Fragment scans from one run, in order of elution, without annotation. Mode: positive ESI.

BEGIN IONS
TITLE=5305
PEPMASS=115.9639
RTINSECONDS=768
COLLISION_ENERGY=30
52.7088 211
56.6229 231
97.4275 999
END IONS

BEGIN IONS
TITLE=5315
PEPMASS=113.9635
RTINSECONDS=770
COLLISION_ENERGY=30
59.6585 976
65.1076 927
65.2471 869
97.4244 999
97.6477 832
END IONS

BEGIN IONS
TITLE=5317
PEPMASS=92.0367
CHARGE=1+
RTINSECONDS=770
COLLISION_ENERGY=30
52.0189 303
59.9309 371
65.0267 51
79.9971 90
89.0020 999
90.0008 148
END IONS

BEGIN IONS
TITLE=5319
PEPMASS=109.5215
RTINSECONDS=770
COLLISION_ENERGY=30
57.2947 804
66.7425 901
70.6108 828
73.4207 999
75.2999 922
76.8079 864
79.1937 909
END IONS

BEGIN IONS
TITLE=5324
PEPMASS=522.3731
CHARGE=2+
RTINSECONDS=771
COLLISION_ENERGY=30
87.0442 139
89.0598 332
97.4276 50
99.0803 69
101.0597 134
101.0962 37
115.0754 78
117.0910 999
118.0945 55
133.0858 195
175.1328 369
177.1119 59
193.0492 54
206.0579 47
233.1750 94
371.2280 65
437.1943 35
513.8603 36
620.4205 56
678.4626 121
679.4662 45
736.5077 194
737.5044 56
794.5493 200
795.5556 76
852.5872 113
853.5883 52
END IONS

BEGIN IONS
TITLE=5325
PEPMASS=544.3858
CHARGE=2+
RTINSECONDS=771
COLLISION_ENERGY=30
87.0441 209
89.0598 351
99.0804 50
101.0597 852
101.0961 35
102.0629 217
103.0641 56
110.0363 75
115.0752 122
117.0909 999
118.0942 46
131.0701 41
133.0859 232
175.1329 320
177.1121 89
193.0501 63
233.1749 102
415.2533 49
437.1932 38
527.3711 99
535.8736 39
664.4461 65
722.4908 119
780.5302 185
781.5338 64
838.5714 205
839.5737 56
896.6188 96
END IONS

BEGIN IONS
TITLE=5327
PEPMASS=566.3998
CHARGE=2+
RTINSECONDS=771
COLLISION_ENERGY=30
87.0442 334
88.0231 50
89.0597 542
97.4243 87
101.0596 265
110.0361 131
115.0752 127
117.0909 999
118.0943 65
129.1023 60
133.0858 393
175.1328 389
177.1122 123
184.0441 56
193.0490 143
206.0576 109
229.6514 58
233.1748 117
237.0755 72
459.2786 57
650.4351 61
708.4763 114
766.5138 156
824.5555 227
825.5546 86
882.5932 152
883.5963 69
940.6342 108
END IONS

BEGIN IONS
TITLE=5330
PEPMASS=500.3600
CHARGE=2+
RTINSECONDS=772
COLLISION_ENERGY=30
87.0441 114
89.0597 284
97.4253 53
99.0804 54
101.0596 163
101.0961 41
115.0754 117
117.0909 999
118.0943 61
133.0859 206
175.1329 309
177.1123 58
193.0488 54
233.1748 99
327.2020 49
385.2437 33
429.1172 34
576.3938 46
634.4371 101
675.4433 31
692.4799 170
693.4793 50
750.5188 211
751.5182 68
808.5576 113
809.5637 39
END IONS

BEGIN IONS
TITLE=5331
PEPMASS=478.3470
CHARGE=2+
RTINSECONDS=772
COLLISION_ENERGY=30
81.0702 47
87.0443 105
89.0598 212
99.0806 60
101.0598 68
101.0960 45
115.0754 95
117.0910 999
118.0946 53
133.0859 121
165.0910 76
173.0959 42
175.1330 294
177.1126 56
193.0860 467
233.1754 107
283.1747 61
341.2161 34
461.3265 54
573.3833 30
590.4117 71
648.4521 142
649.4579 51
706.4941 169
707.4951 44
764.5430 103
END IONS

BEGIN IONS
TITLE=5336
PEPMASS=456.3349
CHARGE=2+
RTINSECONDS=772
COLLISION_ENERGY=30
87.0441 100
89.0598 170
99.0804 79
100.0754 31
101.0597 701
102.0629 242
103.0636 86
115.0751 61
117.0909 999
118.0945 43
133.0861 125
151.0753 75
175.1326 349
177.1121 44
233.1743 128
239.1487 74
285.2434 33
291.2172 51
297.1905 44
439.3151 54
447.8215 32
587.3995 41
604.4250 148
605.4296 47
662.4680 163
663.4682 61
720.5070 121
721.5100 63
END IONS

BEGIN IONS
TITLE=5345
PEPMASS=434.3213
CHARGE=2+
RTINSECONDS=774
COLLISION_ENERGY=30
69.0703 50
81.0701 45
85.0285 45
87.0442 85
89.0597 201
98.9840 68
99.0803 69
107.0855 46
115.0754 85
117.0909 999
119.0855 206
120.0890 129
133.0857 69
135.0804 58
135.1168 46
136.0833 45
175.1327 284
177.1120 40
195.1221 86
233.1742 159
291.2170 40
398.3146 43
416.3213 58
417.2149 62
560.3970 43
601.4104 51
618.4420 128
676.4807 101
END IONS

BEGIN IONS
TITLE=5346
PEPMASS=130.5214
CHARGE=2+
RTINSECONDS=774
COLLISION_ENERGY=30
51.6494 455
69.9939 670
74.4134 399
85.0071 514
87.0041 659
88.0043 999
93.0144 421
96.5145 641
97.0096 764
123.9997 440
240.7228 452
257.7826 500
END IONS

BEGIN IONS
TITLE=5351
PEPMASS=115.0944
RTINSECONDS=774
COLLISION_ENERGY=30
65.6480 687
77.4359 687
79.8117 999
85.9542 668
94.2766 688
94.3851 683
100.7274 686
END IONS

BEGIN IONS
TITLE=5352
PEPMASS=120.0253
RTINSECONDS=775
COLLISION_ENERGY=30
50.1374 258
50.2134 236
50.5981 251
60.1318 215
81.0528 215
97.4273 999
101.8374 213
103.7472 222
END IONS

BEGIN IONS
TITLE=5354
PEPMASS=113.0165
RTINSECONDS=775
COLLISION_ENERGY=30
63.3844 282
68.8380 999
97.4221 275
97.4274 335
END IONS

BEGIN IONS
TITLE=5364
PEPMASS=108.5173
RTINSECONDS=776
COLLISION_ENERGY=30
66.9483 154
71.6492 135
77.3693 157
97.4247 999
END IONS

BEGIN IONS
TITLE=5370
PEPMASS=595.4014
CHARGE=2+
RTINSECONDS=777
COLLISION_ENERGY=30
87.0441 88
89.0597 282
101.0596 999
102.0630 36
110.0359 77
117.0909 126
133.0858 174
149.0234 52
175.1322 45
177.1121 71
184.0443 31
193.0498 80
206.0572 58
237.0756 68
840.5506 34
END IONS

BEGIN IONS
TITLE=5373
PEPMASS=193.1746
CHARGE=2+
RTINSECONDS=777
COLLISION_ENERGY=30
57.0704 321
71.0860 95
84.0809 999
85.0839 44
85.1014 51
86.0964 88
135.0439 34
138.0422 40
149.0228 58
154.1225 33
170.1720 874
170.6736 197
179.1768 51
190.6852 57
END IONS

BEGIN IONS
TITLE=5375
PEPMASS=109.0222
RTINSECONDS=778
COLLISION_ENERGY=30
54.6681 545
70.0598 999
94.0185 597
END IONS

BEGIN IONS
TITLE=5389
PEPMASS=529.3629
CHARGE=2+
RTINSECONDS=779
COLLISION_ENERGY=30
87.0442 69
89.0598 163
101.0597 999
102.0632 44
115.0754 31
117.0910 138
133.0860 137
175.1331 54
177.1116 39
529.3583 53
708.4686 47
766.5181 50
END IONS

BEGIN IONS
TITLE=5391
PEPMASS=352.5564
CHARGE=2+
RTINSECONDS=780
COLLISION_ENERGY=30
135.0437 47
162.0311 34
163.0389 999
164.0423 77
184.0442 39
207.0654 76
280.9896 171
310.0309 80
324.9791 65
325.0167 39
368.9678 61
431.0059 55
475.0328 50
501.0480 65
END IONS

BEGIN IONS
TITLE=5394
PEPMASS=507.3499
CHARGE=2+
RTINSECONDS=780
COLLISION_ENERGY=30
89.0598 126
101.0597 999
102.0630 35
117.0910 125
133.0857 68
165.0911 31
175.1328 41
177.1118 31
412.2017 38
448.2220 34
489.3546 35
664.4467 38
722.4862 70
780.5317 36
END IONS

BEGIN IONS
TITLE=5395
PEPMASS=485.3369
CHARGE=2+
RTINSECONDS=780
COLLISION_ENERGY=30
68.2373 32
87.0441 39
89.0598 115
101.0597 999
102.0628 38
117.0910 140
133.0860 67
175.1330 48
177.1125 31
313.2754 32
620.4216 38
678.4641 45
736.5089 44
END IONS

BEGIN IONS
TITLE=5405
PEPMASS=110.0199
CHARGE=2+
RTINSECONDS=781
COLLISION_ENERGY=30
70.0325 999
81.8450 601
99.8852 537
101.6832 654
112.9217 534
115.1134 517
121.5329 602
127.2102 653
181.4347 612
END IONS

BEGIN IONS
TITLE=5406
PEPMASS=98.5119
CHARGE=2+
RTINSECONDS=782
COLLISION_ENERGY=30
55.0548 113
55.9350 165
56.9428 689
57.9354 923
58.0661 66
70.2945 89
72.9375 999
79.0545 154
81.0699 347
82.4965 65
83.9090 62
85.4578 75
87.0041 517
90.9477 456
96.0091 79
97.0096 87
98.5118 124
113.9634 412
116.9722 131
124.5964 75
131.9743 275
166.4505 74
END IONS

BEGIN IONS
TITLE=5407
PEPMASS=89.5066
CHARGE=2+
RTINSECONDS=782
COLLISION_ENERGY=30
55.9350 44
72.9375 258
75.4964 49
77.9990 55
86.5053 31
87.0041 794
87.5056 41
88.0042 37
96.0092 138
97.0095 34
98.5119 211
108.9582 133
113.9636 999
115.9639 65
131.9741 595
154.9901 159
END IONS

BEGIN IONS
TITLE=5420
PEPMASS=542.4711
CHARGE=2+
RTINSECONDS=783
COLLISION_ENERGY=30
81.0701 663
83.0857 121
87.0442 176
89.0597 410
93.0700 123
95.0856 686
97.4251 207
101.0598 999
107.0856 283
109.1011 495
115.0757 123
117.0911 560
119.0855 140
121.1010 267
123.1167 299
133.0861 297
135.1164 214
137.1322 159
149.1326 347
161.1328 138
163.1479 187
175.1326 155
175.1480 112
177.1119 118
191.1797 123
199.1691 178
203.1798 113
217.1948 135
END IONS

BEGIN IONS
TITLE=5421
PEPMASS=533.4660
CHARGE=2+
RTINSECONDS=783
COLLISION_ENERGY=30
81.0702 959
83.0858 167
89.0598 249
93.0699 285
95.0855 999
97.1011 196
101.0598 275
107.0854 329
109.1012 695
110.0362 145
117.0911 193
119.0856 183
121.1013 382
123.1169 481
133.0857 131
133.1012 159
135.1167 383
137.1322 200
147.1171 136
149.1326 589
161.1325 184
163.1482 340
177.1637 205
189.1641 123
191.1794 172
193.0495 146
203.1784 123
217.1955 128
END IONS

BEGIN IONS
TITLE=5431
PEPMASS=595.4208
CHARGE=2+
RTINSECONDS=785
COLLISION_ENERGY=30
87.0442 303
89.0598 483
99.0807 60
101.0597 213
110.0363 101
115.0756 139
117.0910 999
118.0940 60
131.0704 56
133.0859 311
149.0234 58
175.1329 366
177.1124 135
193.0495 127
206.0570 63
233.1745 126
237.0759 138
281.1032 60
287.0548 94
708.4763 60
766.5178 90
824.5566 178
825.5681 62
882.6013 183
883.5980 50
940.6395 141
941.6409 46
998.6776 53
END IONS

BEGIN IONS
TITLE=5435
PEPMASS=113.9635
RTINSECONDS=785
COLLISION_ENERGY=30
70.2170 999
70.9956 501
73.2682 544
74.7427 558
90.7070 577
105.1866 539
END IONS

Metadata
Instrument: Thermo Scientific Q Exactive Plus
Repository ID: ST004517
